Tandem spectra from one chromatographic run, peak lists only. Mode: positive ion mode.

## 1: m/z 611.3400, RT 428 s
n	MZ	intensity
1	116.9722	18
2	189.0058	4
3	217.0370	4
4	435.1840	5
5	463.2137	4
6	479.1729	6
7	495.2041	10
8	506.2532	4
9	509.2187	6
10	511.2354	100
11	512.2391	25
12	513.2516	17
13	514.2566	4
14	525.2481	3

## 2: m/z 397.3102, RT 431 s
n	MZ	intensity
1	81.0703	10
2	95.0858	16
3	105.0701	8
4	107.0858	9
5	109.1014	12
6	119.0857	10
7	121.1012	15
8	133.1012	15
9	135.1168	14
10	147.1167	38
11	161.1323	100
12	162.1357	10
13	191.1792	21
14	203.1791	7

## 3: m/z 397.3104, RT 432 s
n	MZ	intensity
1	81.0703	13
2	95.0859	20
3	105.0701	10
4	107.0859	11
5	109.1014	14
6	119.0857	14
7	121.1013	18
8	133.1012	18
9	135.1169	15
10	147.1168	41
11	149.1324	9
12	161.1324	100
13	162.1357	22
14	191.1794	17

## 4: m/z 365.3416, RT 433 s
n	MZ	intensity
1	55.0549	40
2	57.0706	54
3	67.0548	27
4	69.0705	100
5	71.0861	43
6	81.0704	54
7	83.0860	75
8	85.1016	15
9	95.0859	56
10	97.1015	74
11	109.1014	30
12	111.1170	25
13	123.1169	15
14	135.1168	15

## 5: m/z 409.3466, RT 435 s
n	MZ	intensity
1	81.0704	30
2	95.0859	100
3	99.0808	96
4	107.0858	43
5	109.1014	60
6	119.0857	26
7	121.1013	47
8	133.1012	32
9	135.1169	40
10	145.1011	27
11	147.1168	36
12	159.1168	28
13	187.1480	37
14	201.1636	32

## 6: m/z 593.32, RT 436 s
n	MZ	intensity
1	237.0418	3
2	478.2008	27
3	479.2039	6
4	492.2147	10
5	493.2239	32
6	494.2301	19
7	495.2388	3
8	509.2555	87
9	510.2592	22
10	511.2680	11
11	527.2662	100
12	528.2699	28
13	529.2819	50
14	530.2853	14

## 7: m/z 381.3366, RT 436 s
n	MZ	intensity
1	55.0550	15
2	67.0549	48
3	69.0706	33
4	81.0705	83
5	83.0861	27
6	93.0703	16
7	95.0860	100
8	97.1017	28
9	107.0859	16
10	109.1016	62
11	121.1015	26
12	123.1171	28
13	135.1169	22
14	149.1327	14

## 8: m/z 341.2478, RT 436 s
n	MZ	intensity
1	93.0703	16
2	95.0859	31
3	105.0701	9
4	107.0858	100
5	109.1014	16
6	119.0857	15
7	121.1013	63
8	133.1012	10
9	161.1323	9
10	173.1324	9
11	175.1480	16
12	187.1480	26
13	201.1638	8
14	295.2419	23

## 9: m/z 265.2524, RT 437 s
n	MZ	intensity
1	55.0549	38
2	57.0706	34
3	67.0548	32
4	69.0705	100
5	81.0704	59
6	83.0860	96
7	95.0859	73
8	97.1015	85
9	109.1014	40
10	111.1170	32
11	121.1013	38
12	135.1168	42
13	149.1324	23
14	265.2522	22

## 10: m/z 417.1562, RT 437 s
n	MZ	intensity
1	64.0138	7
2	64.0173	2
3	81.0705	1
4	97.0650	1
5	98.0967	21
6	109.0650	1
7	182.1535	11
8	204.1343	1
9	236.0095	4
10	311.2951	1
11	336.1694	1
12	400.1303	2
13	417.1558	100

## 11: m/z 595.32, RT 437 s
n	MZ	intensity
1	116.9720	13
2	479.2029	13
3	480.1973	27
4	494.2226	17
5	495.2232	27
6	496.2275	16
7	510.2594	32
8	511.2526	77
9	512.2535	20
10	528.2700	40
11	529.2638	100
12	530.2760	37
13	531.2785	46
14	532.2788	12

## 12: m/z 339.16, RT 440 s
n	MZ	intensity
1	132.9957	15
2	159.0113	21
3	167.0162	17
4	169.0316	17
5	171.0114	20
6	172.9904	29
7	173.0267	16
8	176.9853	55
9	187.0060	37
10	189.0057	16
11	191.0009	100
12	201.0216	17
13	205.0168	22
14	227.0372	18

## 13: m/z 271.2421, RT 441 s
n	MZ	intensity
1	81.0704	58
2	95.0859	55
3	107.0858	49
4	109.1014	54
5	121.1014	51
6	123.1170	68
7	135.1169	49
8	149.1325	46
9	161.1324	50
10	175.1480	40
11	189.1637	65
12	215.1793	38
13	257.0681	41
14	271.2418	100

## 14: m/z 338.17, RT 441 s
n	MZ	intensity
1	131.0002	22
2	157.0158	25
3	167.0365	22
4	169.0159	22
5	170.9952	46
6	172.9903	23
7	174.9900	63
8	176.9852	32
9	185.0108	49
10	187.0063	28
11	189.0056	100
12	191.0009	55
13	199.0265	21
14	203.0213	22

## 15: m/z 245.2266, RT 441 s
n	MZ	intensity
1	81.0704	60
2	93.0704	39
3	95.0860	64
4	105.0703	42
5	107.0859	41
6	119.0858	57
7	121.1015	56
8	133.1014	84
9	135.1170	41
10	147.1169	70
11	161.1325	74
12	163.1481	35
13	175.1482	49
14	245.2264	100

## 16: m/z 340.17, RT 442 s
n	MZ	intensity
1	132.9958	17
2	159.0114	19
3	169.0320	17
4	171.0113	21
5	172.9906	25
6	173.0269	19
7	176.9855	56
8	185.0268	15
9	187.0062	36
10	191.0011	100
11	192.9983	17
12	201.0219	18
13	205.0167	25
14	227.0373	18

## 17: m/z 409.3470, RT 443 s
n	MZ	intensity
1	81.0704	42
2	95.0860	100
3	107.0859	57
4	109.1015	64
5	119.0858	37
6	121.1015	54
7	135.0806	38
8	149.1326	46
9	163.1483	49
10	175.1481	45
11	177.1639	38
12	187.1482	41
13	189.1639	42
14	203.1796	81

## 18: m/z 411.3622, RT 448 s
n	MZ	intensity
1	81.0704	30
2	95.0859	54
3	107.0858	24
4	109.1014	34
5	119.0857	20
6	121.1013	28
7	133.1012	32
8	135.1168	31
9	147.1168	31
10	149.1324	20
11	161.1324	22
12	163.1480	17
13	189.1637	100
14	203.1793	20

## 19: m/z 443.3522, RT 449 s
n	MZ	intensity
1	81.0703	51
2	95.0859	100
3	107.0858	54
4	109.1015	73
5	121.1013	71
6	123.1170	35
7	133.1012	38
8	135.1168	55
9	149.1324	45
10	161.1325	36
11	163.1480	39
12	177.1638	47
13	191.1794	36
14	203.1791	35

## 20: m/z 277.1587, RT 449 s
n	MZ	intensity
1	230.1086	11
2	231.1159	6
3	233.1322	4
4	245.1322	15
5	246.1036	5
6	246.1393	17
7	247.1110	17
8	247.1439	4
9	248.1187	10
10	249.1259	6
11	261.1272	43
12	262.1343	100
13	263.1382	17
14	277.1577	29

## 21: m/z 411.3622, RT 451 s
n	MZ	intensity
1	69.0704	73
2	81.0705	61
3	95.0859	100
4	107.0857	52
5	109.1014	63
6	121.1013	50
7	131.0855	43
8	133.1012	35
9	135.1167	50
10	147.1165	37
11	161.1327	40
12	175.1480	39
13	189.1639	49
14	335.1660	44

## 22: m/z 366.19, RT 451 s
n	MZ	intensity
1	131.0001	16
2	143.0000	11
3	153.0205	11
4	157.0157	12
5	167.0362	15
6	170.9948	24
7	171.0318	9
8	174.9899	49
9	181.0520	20
10	185.0106	51
11	189.0055	100
12	195.0676	14
13	199.0261	28
14	203.0212	39

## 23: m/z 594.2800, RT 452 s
n	MZ	intensity
1	447.2168	5
2	459.2143	3
3	460.2245	15
4	461.2314	18
5	462.2363	8
6	492.2541	5
7	505.2193	9
8	506.2232	5
9	533.2548	100
10	534.2579	63
11	535.2607	10
12	564.2359	4
13	594.2788	56

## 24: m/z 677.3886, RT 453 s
n	MZ	intensity
1	217.1590	5
2	239.1616	13
3	245.0632	100
4	246.0675	5
5	455.3133	28
6	456.3181	7
7	461.2152	9

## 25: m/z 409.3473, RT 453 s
n	MZ	intensity
1	69.0706	34
2	81.0704	53
3	95.0860	100
4	107.0860	47
5	109.1015	80
6	119.0858	35
7	121.1014	58
8	123.1170	35
9	133.1011	39
10	135.1169	47
11	147.1168	37
12	149.1324	34
13	187.1483	33
14	189.1638	49

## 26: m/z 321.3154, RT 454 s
n	MZ	intensity
1	55.0550	40
2	57.0706	51
3	67.0549	40
4	69.0705	100
5	71.0861	26
6	81.0704	75
7	83.0860	87
8	95.0859	84
9	97.1016	80
10	109.1015	53
11	111.1170	29
12	121.1014	38
13	123.1170	26
14	135.1168	34

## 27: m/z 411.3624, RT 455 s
n	MZ	intensity
1	81.0704	53
2	95.0859	100
3	107.0858	42
4	109.1014	44
5	119.0857	31
6	121.1013	35
7	123.1170	23
8	133.1012	21
9	135.1169	23
10	147.1168	23
11	161.1324	31
12	163.1480	30
13	177.1637	24
14	189.1637	40

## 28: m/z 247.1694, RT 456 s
n	MZ	intensity
1	93.0703	15
2	95.0860	23
3	107.0859	30
4	119.0858	41
5	121.1014	14
6	131.0857	17
7	133.1013	61
8	145.1012	30
9	147.1168	12
10	159.1169	38
11	173.1326	20
12	177.0910	46
13	201.1638	100
14	202.1674	14

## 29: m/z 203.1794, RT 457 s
n	MZ	intensity
1	57.0706	11
2	69.0705	11
3	81.0704	13
4	95.0859	35
5	105.0702	27
6	107.0858	16
7	109.1015	28
8	119.0857	52
9	121.1013	18
10	133.1012	73
11	147.1168	88
12	148.1200	10
13	161.1325	45
14	203.1795	100

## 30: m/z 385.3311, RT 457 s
n	MZ	intensity
1	57.0705	51
2	67.0548	37
3	69.0705	46
4	71.0860	41
5	81.0703	71
6	83.0860	44
7	95.0858	100
8	97.1014	30
9	107.0858	37
10	109.1018	52
11	121.1014	41
12	123.1168	34
13	135.1168	43
14	149.1323	29

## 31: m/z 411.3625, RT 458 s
n	MZ	intensity
1	81.0704	19
2	95.0859	35
3	105.0701	12
4	107.0858	18
5	109.1015	22
6	119.0857	19
7	121.1014	22
8	133.1012	28
9	135.1169	24
10	147.1168	24
11	161.1324	14
12	189.1637	100
13	190.1673	12
14	203.1793	20

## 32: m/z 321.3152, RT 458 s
n	MZ	intensity
1	55.0550	39
2	57.0706	45
3	67.0549	38
4	69.0705	100
5	71.0861	26
6	81.0704	70
7	83.0860	81
8	95.0859	79
9	97.1015	68
10	109.1014	49
11	111.1170	30
12	121.1013	33
13	123.1169	24
14	135.1168	30

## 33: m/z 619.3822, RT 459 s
n	MZ	intensity
1	203.0526	65
2	419.2042	20
3	420.2058	4
4	439.3181	100
5	440.3216	21

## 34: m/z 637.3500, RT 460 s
n	MZ	intensity
1	303.0887	9
2	522.2277	55
3	523.2297	14
4	536.2427	15
5	537.2509	71
6	538.2577	54
7	539.2637	12
8	553.2824	91
9	554.2861	26
10	555.2559	19
11	571.2932	100
12	572.2969	30
13	573.3087	54
14	574.3122	14

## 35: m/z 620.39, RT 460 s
n	MZ	intensity
1	203.0527	88
2	204.0564	9
3	419.2043	23
4	420.2074	9
5	439.3184	100
6	440.3217	52
7	441.3245	6

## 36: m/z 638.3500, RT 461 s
n	MZ	intensity
1	522.2271	65
2	523.2302	32
3	524.2234	29
4	537.2504	88
5	538.2557	96
6	539.2537	62
7	553.2817	100
8	554.2850	57
9	555.2776	69
10	571.2923	95
11	572.2967	68
12	573.2997	98
13	574.3109	34
14	575.3055	31

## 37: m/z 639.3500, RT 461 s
n	MZ	intensity
1	64.0205	21
2	523.2295	24
3	524.2238	46
4	538.2520	44
5	539.2497	90
6	540.2538	55
7	554.2856	41
8	555.2782	89
9	556.2781	30
10	557.2627	16
11	572.2950	44
12	573.2896	100
13	574.3020	39
14	575.3046	55

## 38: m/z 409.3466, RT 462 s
n	MZ	intensity
1	69.0705	30
2	81.0704	31
3	95.0859	57
4	107.0858	31
5	109.1014	42
6	119.0856	28
7	121.1013	40
8	133.1012	38
9	135.1168	28
10	147.1167	33
11	149.1324	27
12	175.1481	29
13	189.1637	100
14	203.1796	27

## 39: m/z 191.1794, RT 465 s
n	MZ	intensity
1	55.0549	5
2	69.0705	20
3	81.0703	9
4	83.0860	11
5	93.0703	16
6	95.0859	60
7	97.1015	8
8	107.0858	30
9	109.1014	28
10	121.1013	61
11	123.1169	6
12	135.1168	51
13	149.1324	12
14	191.1793	100

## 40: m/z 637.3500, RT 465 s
n	MZ	intensity
1	245.0467	19
2	262.0854	11
3	271.0735	21
4	276.0652	18
5	287.0574	12
6	303.0891	9
7	304.0963	100
8	305.1030	41
9	491.2450	47
10	492.2504	13
11	493.2610	17
12	507.2771	20
13	509.2931	52
14	510.2965	14

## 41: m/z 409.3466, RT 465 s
n	MZ	intensity
1	81.0704	46
2	95.0859	100
3	107.0858	63
4	109.1015	76
5	119.0858	38
6	121.1013	66
7	133.1012	39
8	135.1168	44
9	149.1325	48
10	161.1324	41
11	163.1480	40
12	175.1481	81
13	189.1636	38
14	203.1793	37

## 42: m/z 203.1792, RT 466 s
n	MZ	intensity
1	69.0704	9
2	81.0703	12
3	93.0702	6
4	95.0858	41
5	105.0701	22
6	107.0857	21
7	109.1014	24
8	119.0856	42
9	121.1013	13
10	133.1011	59
11	147.1167	59
12	161.1324	30
13	175.1477	10
14	203.1793	100

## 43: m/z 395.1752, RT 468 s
n	MZ	intensity
1	57.0706	3
2	69.0705	3
3	81.0703	4
4	95.0859	4
5	98.0967	100
6	99.1001	5
7	158.9949	3
8	173.0106	5
9	174.9899	5
10	177.0057	3
11	182.1538	16
12	189.0055	6
13	311.1168	51
14	312.1194	7

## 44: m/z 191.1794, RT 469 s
n	MZ	intensity
1	69.0705	24
2	81.0704	11
3	83.0860	14
4	93.0703	20
5	95.0859	65
6	97.1016	9
7	107.0858	34
8	109.1014	32
9	110.0714	7
10	121.1014	71
11	135.1169	56
12	149.0824	9
13	149.1325	16
14	191.1794	100

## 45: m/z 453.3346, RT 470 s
n	MZ	intensity
1	95.0860	6
2	107.0859	4
3	109.1016	5
4	121.1015	4
5	133.1012	4
6	187.0365	4
7	189.1639	9
8	285.1828	7
9	327.0781	100
10	328.0814	16
11	369.1250	52
12	370.1287	10
13	411.1719	6
14	453.3358	4

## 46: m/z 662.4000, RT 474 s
n	MZ	intensity
1	217.1586	4
2	245.0631	100
3	246.0666	12
4	439.3180	99
5	440.3215	48
6	441.3242	5
7	461.2154	5

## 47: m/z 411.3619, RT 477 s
n	MZ	intensity
1	57.0705	42
2	69.0704	65
3	71.0860	38
4	81.0703	100
5	83.0860	41
6	93.0702	40
7	95.0858	95
8	105.0700	48
9	107.0857	42
10	109.1014	53
11	121.1011	42
12	147.1166	42
13	157.1009	51
14	159.1166	40

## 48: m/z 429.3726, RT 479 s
n	MZ	intensity
1	57.0705	49
2	69.0705	65
3	71.0861	48
4	81.0704	56
5	83.0860	51
6	95.0858	71
7	97.0651	79
8	107.0859	41
9	109.0650	67
10	109.1014	47
11	151.0753	94
12	165.0909	100
13	191.1066	46
14	311.2939	79

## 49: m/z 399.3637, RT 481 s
n	MZ	intensity
1	57.0706	55
2	69.0704	44
3	71.0861	52
4	81.0703	85
5	95.0859	100
6	97.1015	46
7	105.0701	42
8	109.1015	60
9	133.1012	48
10	147.1168	52
11	159.1166	95
12	161.1323	56
13	173.1324	47
14	381.3513	47

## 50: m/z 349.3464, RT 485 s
n	MZ	intensity
1	55.0549	42
2	57.0706	49
3	67.0548	37
4	69.0704	100
5	71.0861	32
6	81.0703	70
7	83.0860	86
8	95.0859	78
9	97.1015	73
10	109.1014	50
11	111.1170	29
12	121.1013	30
13	123.1169	20
14	135.1168	25

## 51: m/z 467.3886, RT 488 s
n	MZ	intensity
1	57.0706	14
2	69.0705	16
3	81.0704	78
4	93.0702	13
5	95.0859	100
6	107.0857	24
7	109.1014	45
8	121.1013	25
9	123.1169	41
10	133.1012	23
11	135.1168	23
12	137.1325	87
13	147.1168	13
14	149.1324	18

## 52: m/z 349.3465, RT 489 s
n	MZ	intensity
1	55.0549	36
2	57.0706	44
3	67.0548	37
4	69.0705	100
5	71.0861	27
6	81.0703	70
7	83.0860	90
8	95.0859	76
9	97.1015	76
10	109.1014	44
11	111.1170	30
12	121.1012	30
13	123.1169	21
14	135.1168	24

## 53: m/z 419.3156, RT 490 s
n	MZ	intensity
1	91.0545	4
2	93.0703	18
3	105.0702	5
4	107.0858	40
5	109.1014	3
6	121.0649	11
7	133.1012	49
8	134.1044	4
9	135.1168	19
10	151.1117	4
11	161.0960	46
12	162.0993	4
13	179.1066	100
14	180.1098	9

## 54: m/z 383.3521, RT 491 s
n	MZ	intensity
1	57.0706	30
2	67.0549	35
3	69.0705	53
4	81.0704	83
5	83.0861	43
6	95.0859	100
7	97.1015	34
8	107.0859	29
9	109.1016	89
10	121.1016	31
11	123.1172	33
12	147.1169	32
13	149.1328	24
14	161.1326	31

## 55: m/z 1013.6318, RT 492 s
n	MZ	intensity
1	218.0546	8
2	229.1197	25
3	257.0786	20
4	271.0942	9
5	297.1820	13
6	341.1353	40
7	395.1813	7
8	409.1985	100
9	410.2034	17
10	423.2161	6
11	477.2627	33
12	478.2648	7
13	577.3075	7
14	627.3594	6

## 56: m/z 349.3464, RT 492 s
n	MZ	intensity
1	55.0550	40
2	57.0706	50
3	67.0549	37
4	69.0705	100
5	71.0861	25
6	81.0704	68
7	83.0860	86
8	95.0859	78
9	97.1016	75
10	109.1015	50
11	111.1171	27
12	121.1013	29
13	123.1170	23
14	135.1169	25

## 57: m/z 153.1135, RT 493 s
n	MZ	intensity
1	68.0501	8
2	69.0454	7
3	70.0657	20
4	71.0610	7
5	83.0610	6
6	85.0765	16
7	95.0608	16
8	109.0764	6
9	110.0716	25
10	111.0802	14
11	111.0919	28
12	112.0873	67
13	136.0870	29
14	153.1134	100

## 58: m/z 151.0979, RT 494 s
n	MZ	intensity
1	67.0297	5
2	68.0501	18
3	69.0453	14
4	70.0657	6
5	82.0656	5
6	83.0609	11
7	84.0560	5
8	109.0764	17
9	110.0716	50
10	111.0794	67
11	122.0713	6
12	124.0871	16
13	134.0712	13
14	151.0977	100

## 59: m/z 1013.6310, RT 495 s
n	MZ	intensity
1	161.0572	11
2	218.0556	13
3	229.1196	32
4	257.0786	25
5	271.0937	10
6	297.1831	17
7	329.1710	8
8	341.1356	100
9	342.1396	14
10	409.1988	53
11	410.2007	12
12	465.2941	7
13	477.2636	33
14	533.3588	7

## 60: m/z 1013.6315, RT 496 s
n	MZ	intensity
1	161.0564	12
2	218.0548	17
3	229.1191	32
4	243.1348	11
5	257.0774	30
6	271.0935	13
7	297.1809	16
8	327.1196	10
9	329.1699	12
10	341.1356	100
11	342.1393	26
12	409.1991	50
13	410.2017	15
14	477.2668	24

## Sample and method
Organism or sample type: Euphorbiaceae
MS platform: Q-Exactive Plus
Preparation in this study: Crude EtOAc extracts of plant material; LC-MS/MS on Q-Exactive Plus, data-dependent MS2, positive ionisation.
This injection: material: plant crude extract; method: Q-Exactive Plus, ddMS2, positive mode; extract: ethyl acetate; setting: New Caledonia
Title: New Caledonian Euphorbiaceae part2
